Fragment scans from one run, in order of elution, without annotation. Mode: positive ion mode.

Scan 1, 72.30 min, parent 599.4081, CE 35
Mz = np.array([192.1384, 221.2161, 222.1525, 223.2459, 356.3916, 378.1782, 379.4374, 391.0094, 444.1887, 491.3281, 507.8034, 508.6197, 509.4861, 583.3503])
i = np.array([67, 76, 115, 70, 79, 90, 68, 66, 64, 73, 155, 543, 999, 859])

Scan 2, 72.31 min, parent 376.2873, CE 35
Mz = np.array([169.1078, 206.0861, 290.1313, 313.1695, 318.3543, 319.0851, 320.0708, 330.1996, 334.7211, 341.3289, 344.9049, 358.2306, 358.9177, 362.2932])
i = np.array([194, 253, 201, 999, 214, 342, 195, 262, 227, 349, 230, 697, 218, 214])

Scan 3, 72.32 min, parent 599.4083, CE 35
Mz = np.array([209.1610, 221.1345, 222.1715, 365.3441, 377.3829, 378.3326, 392.3920, 441.2328, 442.3396, 494.4604, 507.5312, 508.4958, 564.4013, 582.3112])
i = np.array([52, 127, 91, 54, 46, 43, 57, 43, 71, 60, 341, 999, 143, 908])

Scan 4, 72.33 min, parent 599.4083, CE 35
Mz = np.array([210.0176, 221.1667, 261.9741, 365.2845, 375.1199, 379.2943, 392.3770, 393.2226, 443.2929, 507.6588, 508.2966, 509.4212, 565.4410, 583.4083])
i = np.array([66, 82, 57, 56, 62, 54, 49, 45, 58, 61, 371, 999, 132, 506])

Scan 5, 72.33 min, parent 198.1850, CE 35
Mz = np.array([68.9505, 79.0227, 81.0042, 82.9161, 86.0106, 92.9266, 94.9232, 97.0351, 100.0551, 107.0175, 111.0760, 114.0646, 121.0702, 180.0697])
i = np.array([416, 228, 442, 999, 224, 407, 540, 817, 291, 606, 279, 255, 432, 210])

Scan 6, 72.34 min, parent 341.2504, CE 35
Mz = np.array([109.0337, 121.0642, 122.9462, 135.0554, 147.0378, 149.1178, 174.9279, 217.1653, 231.1674, 247.2168, 283.0617, 295.2184, 305.2033, 323.2416])
i = np.array([18, 24, 15, 35, 14, 18, 13, 17, 15, 54, 20, 18, 25, 999])

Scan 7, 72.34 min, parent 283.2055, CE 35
Mz = np.array([133.0021, 157.0137, 173.1525, 195.0904, 209.2398, 213.2401, 223.1626, 225.1739, 227.1121, 237.0357, 241.2788, 247.2625, 255.1036, 265.2035])
i = np.array([91, 69, 112, 95, 111, 71, 137, 151, 97, 211, 124, 81, 358, 999])

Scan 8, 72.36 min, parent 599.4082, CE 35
Mz = np.array([221.2408, 222.1760, 366.4214, 392.4126, 442.3987, 443.3883, 495.3143, 507.6074, 508.4659, 509.3377, 527.3584, 543.4974, 565.3578, 583.3539])
i = np.array([78, 92, 43, 51, 42, 56, 58, 40, 450, 999, 67, 42, 63, 574])

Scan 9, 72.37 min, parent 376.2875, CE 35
Mz = np.array([168.1121, 195.0079, 241.2490, 266.2969, 299.2768, 313.2117, 317.1282, 320.2640, 341.0272, 358.0959, 358.7502, 359.3777, 361.2155, 362.0453])
i = np.array([238, 267, 267, 228, 443, 522, 198, 318, 253, 850, 999, 255, 407, 355])

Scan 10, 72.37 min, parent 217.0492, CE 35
Mz = np.array([115.9270, 116.9957, 118.0746, 145.0878, 146.0708, 161.0237, 162.0963, 173.0065, 174.0040, 189.0804, 190.0907, 200.0361, 202.0073, 203.0198])
i = np.array([12, 12, 12, 11, 15, 12, 14, 87, 132, 16, 25, 18, 603, 999])

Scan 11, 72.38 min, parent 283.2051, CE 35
Mz = np.array([171.1137, 183.0973, 195.1372, 209.0298, 213.1519, 223.1108, 225.2006, 227.2184, 237.0208, 239.1191, 241.2050, 247.1983, 255.2212, 265.2205])
i = np.array([82, 82, 92, 151, 120, 194, 122, 106, 323, 82, 192, 100, 340, 999])

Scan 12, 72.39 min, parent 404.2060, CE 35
Mz = np.array([166.1836, 281.2281, 296.7430, 325.1547, 330.2879, 337.3448, 341.1765, 341.9933, 343.1143, 354.9274, 363.0127, 368.3654, 386.3192, 387.1940])
i = np.array([24, 19, 33, 19, 46, 49, 354, 85, 47, 66, 59, 26, 275, 999])

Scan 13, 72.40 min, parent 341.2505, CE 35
Mz = np.array([109.0086, 121.0691, 135.1217, 147.0159, 149.1108, 161.0522, 245.1104, 247.2945, 283.2335, 305.3156, 323.2288])
i = np.array([12, 19, 27, 15, 14, 12, 14, 16, 19, 32, 999])

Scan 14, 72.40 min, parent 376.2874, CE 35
Mz = np.array([123.1571, 126.8846, 131.1016, 250.0877, 284.2030, 284.8297, 313.2252, 316.2952, 324.1457, 341.3481, 357.1788, 358.3640, 359.2918, 361.3244])
i = np.array([184, 248, 244, 130, 146, 228, 748, 382, 221, 365, 269, 999, 170, 125])

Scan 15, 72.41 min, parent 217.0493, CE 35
Mz = np.array([115.0084, 117.0830, 143.0598, 145.0141, 145.9668, 160.9859, 162.0703, 172.9978, 173.9775, 189.1282, 190.0235, 200.1514, 202.0116, 202.9910])
i = np.array([14, 12, 11, 12, 16, 14, 13, 114, 125, 24, 34, 19, 901, 999])

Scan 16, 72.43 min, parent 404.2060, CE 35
Mz = np.array([157.1237, 272.2155, 281.2026, 296.8874, 318.1943, 340.2045, 341.2697, 355.1284, 359.0923, 369.0246, 373.1767, 374.7892, 386.3634, 387.1633])
i = np.array([23, 36, 30, 35, 28, 43, 292, 40, 32, 21, 76, 21, 438, 999])

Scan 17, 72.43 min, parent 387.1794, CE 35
Mz = np.array([118.9178, 127.0086, 172.9621, 232.9855, 245.0319, 254.9765, 263.1442, 265.1548, 280.9396, 314.3797, 327.3262, 343.1974, 368.4323, 369.4512])
i = np.array([288, 284, 69, 126, 222, 74, 358, 240, 674, 999, 69, 91, 434, 683])

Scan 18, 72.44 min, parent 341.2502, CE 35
Mz = np.array([106.9663, 109.0044, 121.1008, 135.1306, 143.0120, 147.0081, 149.1917, 169.1057, 189.1186, 217.1062, 283.1983, 295.2083, 305.2820, 323.2483])
i = np.array([12, 19, 22, 20, 11, 17, 18, 12, 12, 13, 21, 12, 31, 999])

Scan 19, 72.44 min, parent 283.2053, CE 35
Mz = np.array([133.1208, 173.1544, 195.1644, 209.2229, 211.0853, 213.2031, 223.1357, 225.1874, 227.2010, 237.0532, 241.0024, 247.2914, 255.0805, 265.2220])
i = np.array([92, 127, 136, 118, 91, 148, 119, 217, 99, 251, 201, 123, 436, 999])

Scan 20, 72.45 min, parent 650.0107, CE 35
Mz = np.array([271.2287, 272.2089, 309.2248, 418.4589, 474.0710, 476.2866, 501.1909, 517.5965, 561.4839, 569.2175, 606.3099, 616.3973, 631.6367, 632.5159])
i = np.array([150, 98, 145, 111, 102, 115, 165, 130, 125, 100, 125, 999, 352, 101])

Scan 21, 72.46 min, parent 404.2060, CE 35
Mz = np.array([148.8901, 257.1712, 281.0571, 313.2004, 340.8793, 342.3606, 344.3286, 355.3379, 359.1804, 368.6994, 376.9499, 385.3980, 386.3869, 387.0077])
i = np.array([14, 16, 16, 14, 79, 14, 19, 15, 14, 23, 14, 53, 194, 999])

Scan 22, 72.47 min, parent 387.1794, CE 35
Mz = np.array([119.0835, 126.9762, 144.9424, 232.9425, 245.0795, 263.0034, 265.1796, 281.0180, 314.3681, 315.2936, 326.3417, 340.3549, 368.4427, 369.3826])
i = np.array([219, 303, 118, 98, 73, 269, 411, 627, 330, 93, 222, 999, 248, 334])

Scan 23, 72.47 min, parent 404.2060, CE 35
Mz = np.array([154.9483, 221.1958, 240.8832, 331.0891, 340.8911, 347.3207, 353.2507, 357.0310, 359.0489, 369.3347, 373.0854, 386.0312, 387.1746, 388.1743])
i = np.array([39, 40, 64, 79, 57, 38, 69, 34, 47, 38, 39, 95, 418, 999])

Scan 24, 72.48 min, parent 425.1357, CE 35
Mz = np.array([174.9233, 180.9986, 192.9062, 194.1398, 319.2293, 324.3376, 357.3063, 364.2140, 365.2776, 366.7956, 379.3953, 389.3515, 406.3398, 407.3145])
i = np.array([112, 103, 90, 96, 129, 136, 131, 152, 213, 546, 300, 94, 534, 999])

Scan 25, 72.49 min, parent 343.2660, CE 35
Mz = np.array([109.0211, 123.1269, 285.1646, 297.3034, 301.0159, 307.1845, 314.3844, 315.3882, 324.7045, 325.3846])
i = np.array([17, 12, 12, 11, 12, 47, 162, 70, 286, 999])

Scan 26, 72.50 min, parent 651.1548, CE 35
Mz = np.array([271.0992, 403.1703, 433.1028, 475.1409, 501.1361, 519.1687, 565.1119])
i = np.array([999, 21, 46, 35, 15, 637, 47])

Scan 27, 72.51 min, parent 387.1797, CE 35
Mz = np.array([119.0172, 126.9028, 136.9636, 145.0050, 203.0072, 223.1682, 232.9511, 245.1236, 262.8975, 265.2941, 281.0982, 326.3571, 327.3836, 369.2092])
i = np.array([494, 499, 79, 244, 107, 111, 267, 189, 564, 312, 999, 123, 87, 282])

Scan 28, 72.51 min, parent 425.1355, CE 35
Mz = np.array([194.9529, 249.1522, 279.0229, 297.3663, 299.0572, 329.3921, 357.1949, 361.2291, 365.1263, 367.2114, 389.0404, 395.3782, 397.2303, 407.3789])
i = np.array([134, 125, 109, 155, 107, 100, 96, 134, 138, 256, 213, 100, 186, 999])

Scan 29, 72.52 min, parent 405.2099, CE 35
Mz = np.array([154.8735, 251.0337, 297.2679, 313.1503, 341.2240, 342.2481, 344.3436, 358.8810, 361.3030, 363.7383, 369.9944, 387.2952, 388.0875, 396.0616])
i = np.array([36, 19, 26, 21, 38, 50, 20, 35, 34, 41, 19, 443, 999, 25])

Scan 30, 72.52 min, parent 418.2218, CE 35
Mz = np.array([262.9819, 265.1377, 266.8587, 281.1055, 355.2338, 356.3682, 369.3097, 387.0259, 399.3812, 400.4153])
i = np.array([13, 11, 31, 64, 14, 13, 42, 999, 19, 29])

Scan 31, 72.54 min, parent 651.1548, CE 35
Mz = np.array([271.0558, 403.2623, 433.1846, 475.0888, 501.3763, 519.1024, 565.1285, 633.0926])
i = np.array([999, 26, 45, 25, 12, 594, 51, 12])

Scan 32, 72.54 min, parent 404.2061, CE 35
Mz = np.array([235.1447, 254.7947, 271.2245, 296.8466, 307.3264, 336.2561, 345.2052, 345.9879, 347.2685, 361.8516, 363.3872, 387.3180, 388.1735, 389.1624])
i = np.array([15, 13, 15, 13, 20, 13, 22, 19, 26, 21, 20, 284, 999, 17])

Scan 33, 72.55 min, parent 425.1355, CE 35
Mz = np.array([263.1223, 265.2194, 293.1451, 295.3499, 311.0496, 364.4366, 365.3809, 366.3354, 367.2675, 389.1801, 397.4189, 406.4256, 407.3861, 415.1787])
i = np.array([111, 160, 113, 112, 94, 90, 279, 96, 380, 170, 102, 999, 589, 142])

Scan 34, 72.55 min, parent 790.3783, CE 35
Mz = np.array([239.0104, 266.1260, 362.2455, 382.3297, 445.6577, 555.5870, 567.4601, 575.4718, 619.1845, 628.4232, 684.1879, 697.6722, 707.9431, 772.1925])
i = np.array([139, 276, 407, 187, 199, 163, 127, 160, 336, 999, 599, 438, 382, 837])

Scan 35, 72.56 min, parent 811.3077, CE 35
Mz = np.array([482.1813, 483.4352, 543.4913, 547.1384, 551.5320, 581.2528, 649.2387, 710.7162, 713.0969, 743.6810, 775.2961, 779.4660, 782.9554, 793.1640])
i = np.array([210, 192, 286, 180, 208, 999, 439, 263, 327, 240, 184, 209, 292, 355])

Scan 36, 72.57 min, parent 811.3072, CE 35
Mz = np.array([398.0785, 425.2253, 440.9132, 491.2097, 627.1321, 634.8224, 649.1850, 700.9174, 731.6281, 735.6162, 753.3632, 767.0932, 780.5091, 792.5026])
i = np.array([267, 999, 360, 332, 251, 323, 317, 351, 293, 472, 288, 365, 266, 350])

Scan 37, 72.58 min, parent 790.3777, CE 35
Mz = np.array([270.9474, 404.3048, 447.2009, 508.4940, 546.5349, 558.7933, 563.7648, 576.1524, 606.8687, 613.6903, 712.6525, 762.5862, 770.9590, 772.7444])
i = np.array([434, 970, 275, 275, 360, 988, 418, 999, 800, 332, 332, 504, 247, 309])

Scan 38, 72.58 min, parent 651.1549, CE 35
Mz = np.array([271.0809, 403.2081, 433.0844, 475.1885, 518.6248, 519.2338, 565.1172])
i = np.array([999, 21, 45, 26, 52, 534, 40])

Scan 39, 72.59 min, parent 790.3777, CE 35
Mz = np.array([348.2136, 370.9900, 423.7168, 425.4998, 461.2661, 465.4121, 591.1613, 607.2838, 659.1766, 693.1677, 709.0103, 753.1585, 772.7020, 773.3965])
i = np.array([467, 367, 567, 789, 393, 597, 490, 906, 466, 999, 464, 872, 541, 736])

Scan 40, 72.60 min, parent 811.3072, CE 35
Mz = np.array([309.0545, 313.0397, 326.8307, 425.1869, 426.2309, 490.3640, 572.4307, 581.3305, 624.3833, 696.3718, 724.4614])
i = np.array([386, 301, 882, 999, 883, 275, 724, 527, 358, 218, 330])

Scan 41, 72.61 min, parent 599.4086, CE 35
Mz = np.array([221.1834, 233.2286, 237.2001, 281.1992, 299.2800, 364.3178, 377.3555, 391.3665, 441.3506, 489.3901, 493.3608, 507.3611, 563.4435, 581.3974])
i = np.array([138, 36, 38, 63, 41, 44, 58, 59, 64, 40, 38, 999, 95, 561])

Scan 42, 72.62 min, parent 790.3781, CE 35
Mz = np.array([259.1079, 322.9086, 377.4009, 409.2798, 411.0729, 447.1534, 610.7370, 628.6805, 636.2274, 658.0128, 700.5291, 743.6613, 757.8489, 759.3429])
i = np.array([747, 999, 336, 558, 339, 401, 645, 447, 474, 328, 605, 484, 506, 438])

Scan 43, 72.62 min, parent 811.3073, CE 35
Mz = np.array([310.9109, 366.4540, 369.1443, 406.7905, 425.2344, 477.1426, 648.7598, 681.3411, 713.4365, 729.5552, 768.1353, 779.0932, 792.3994, 793.2706])
i = np.array([253, 280, 172, 159, 737, 270, 651, 307, 399, 236, 185, 997, 339, 999])

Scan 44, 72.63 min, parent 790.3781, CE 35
Mz = np.array([419.2589, 485.3537, 534.3339, 554.6953, 593.0996, 624.9619, 641.5473, 657.1131, 689.0866, 716.4836, 747.3648, 752.8745, 758.5538, 772.6644])
i = np.array([327, 929, 303, 270, 261, 617, 219, 312, 234, 478, 479, 999, 261, 242])

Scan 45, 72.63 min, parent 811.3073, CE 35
Mz = np.array([283.3525, 309.2663, 520.1732, 525.5427, 574.9565, 638.5690, 640.5349, 649.4300, 678.6567, 684.2018, 739.5859, 764.9371, 793.6189, 794.4869])
i = np.array([985, 423, 468, 601, 529, 424, 520, 531, 616, 999, 450, 557, 842, 494])

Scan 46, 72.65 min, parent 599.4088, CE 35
Mz = np.array([209.1619, 221.1624, 281.2892, 299.2650, 364.3557, 377.3666, 391.4054, 415.2334, 441.4058, 489.4568, 493.3421, 507.3434, 563.4841, 581.4323])
i = np.array([45, 149, 70, 41, 40, 56, 55, 47, 78, 62, 39, 999, 88, 508])

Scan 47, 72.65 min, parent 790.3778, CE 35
Mz = np.array([281.3310, 286.1082, 320.9606, 377.1028, 453.1503, 548.6025, 567.4070, 628.1763, 643.2194, 730.7374, 731.6722, 772.9391, 774.3730])
i = np.array([774, 729, 332, 522, 443, 801, 999, 306, 579, 362, 365, 555, 333])

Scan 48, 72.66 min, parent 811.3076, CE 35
Mz = np.array([307.2586, 327.2112, 335.1935, 408.7765, 545.5684, 564.2189, 624.2048, 699.3172, 723.0118, 724.3424, 776.6175, 784.2086, 794.4026, 795.3583])
i = np.array([270, 291, 650, 370, 410, 639, 422, 374, 999, 391, 541, 324, 643, 509])

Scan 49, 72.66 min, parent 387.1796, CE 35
Mz = np.array([118.9364, 120.0222, 126.8803, 128.1277, 224.0222, 233.9985, 263.1506, 264.1018, 265.1188, 281.1174, 282.1379, 327.1362, 370.4467, 371.2443])
i = np.array([393, 275, 555, 156, 185, 359, 620, 647, 463, 705, 999, 175, 404, 428])

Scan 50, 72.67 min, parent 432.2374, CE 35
Mz = np.array([127.0127, 147.0264, 263.1331, 265.1430, 267.0887, 281.1550, 369.1459, 387.0790, 396.7239, 413.4225, 414.3837, 415.1985])
i = np.array([17, 11, 36, 27, 38, 97, 46, 999, 16, 18, 19, 35])

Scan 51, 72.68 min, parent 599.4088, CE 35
Mz = np.array([221.1332, 237.2989, 281.2333, 299.1193, 364.3767, 373.3109, 377.2579, 391.3345, 441.4030, 489.4604, 493.2501, 507.3132, 563.3519, 581.3828])
i = np.array([161, 46, 51, 47, 41, 41, 53, 51, 65, 61, 40, 999, 84, 536])

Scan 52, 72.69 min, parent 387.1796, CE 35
Mz = np.array([119.0694, 120.0565, 127.0359, 128.0391, 145.0376, 233.2090, 234.1451, 262.9996, 264.1697, 266.1934, 281.1619, 282.0488, 370.3893, 371.2259])
i = np.array([366, 271, 577, 483, 317, 237, 216, 577, 393, 460, 725, 999, 309, 266])

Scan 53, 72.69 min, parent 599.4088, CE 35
Mz = np.array([221.1905, 222.0905, 281.0749, 282.2503, 364.2820, 442.3760, 490.3677, 494.3340, 507.3144, 508.4254, 526.3055, 564.5137, 581.7249, 582.4025])
i = np.array([117, 66, 53, 40, 47, 58, 70, 57, 277, 999, 43, 162, 76, 704])

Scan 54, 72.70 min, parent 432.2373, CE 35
Mz = np.array([262.9973, 265.2649, 267.0817, 281.0363, 369.1298, 387.0564, 413.4422, 415.2845])
i = np.array([26, 17, 26, 103, 96, 999, 33, 31])

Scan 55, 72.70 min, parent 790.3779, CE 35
Mz = np.array([388.1711, 504.0687, 616.2633, 620.3408, 662.2493, 671.3450, 706.2436, 712.0755, 736.6003, 737.9611, 746.7972, 773.5233, 774.5497])
i = np.array([388, 999, 889, 236, 327, 387, 297, 327, 326, 819, 682, 747, 954])

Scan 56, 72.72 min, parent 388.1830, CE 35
Mz = np.array([118.9358, 119.9496, 126.8902, 128.0079, 137.0887, 145.0919, 232.9445, 234.0066, 262.8058, 264.1454, 266.0966, 281.0703, 282.1635, 371.2291])
i = np.array([322, 284, 844, 300, 169, 152, 212, 239, 366, 778, 291, 929, 999, 206])

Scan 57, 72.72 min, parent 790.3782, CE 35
Mz = np.array([457.8937, 480.2051, 487.4243, 491.9924, 550.3356, 628.3520, 648.1171, 658.1454, 673.1296, 733.5534, 763.5249, 768.8979, 774.2796])
i = np.array([215, 304, 412, 432, 250, 286, 999, 448, 267, 498, 125, 321, 371])

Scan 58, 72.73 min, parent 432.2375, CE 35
Mz = np.array([263.0524, 265.1789, 267.0278, 281.0356, 369.2256, 387.0848, 413.4272, 414.3842, 415.2199])
i = np.array([19, 12, 53, 71, 68, 999, 37, 29, 43])

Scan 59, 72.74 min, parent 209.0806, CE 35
Mz = np.array([106.9873, 148.8961, 151.0305, 153.0094, 163.0316, 167.0693, 168.0812, 173.1674, 175.8701, 176.9900, 178.9523, 181.0247, 191.0981, 194.1217])
i = np.array([37, 110, 999, 830, 80, 79, 35, 49, 35, 66, 73, 138, 370, 86])

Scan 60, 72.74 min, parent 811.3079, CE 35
Mz = np.array([295.0992, 409.4212, 413.4990, 454.9032, 463.3552, 523.3671, 561.4188, 651.1906, 695.3699, 707.5593, 717.4057, 769.4905, 781.2011, 795.1310])
i = np.array([236, 301, 233, 193, 265, 225, 301, 999, 232, 448, 203, 436, 545, 221])

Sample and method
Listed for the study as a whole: Petroselinum crispum, blank sample
MS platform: LTQ-FT (Thermo Fisher Scientific)
Sample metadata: tissue: shoot; cultivar: Paramount; organism: Petroselinum crispum
Dataset: LC-MS analysis of parsley
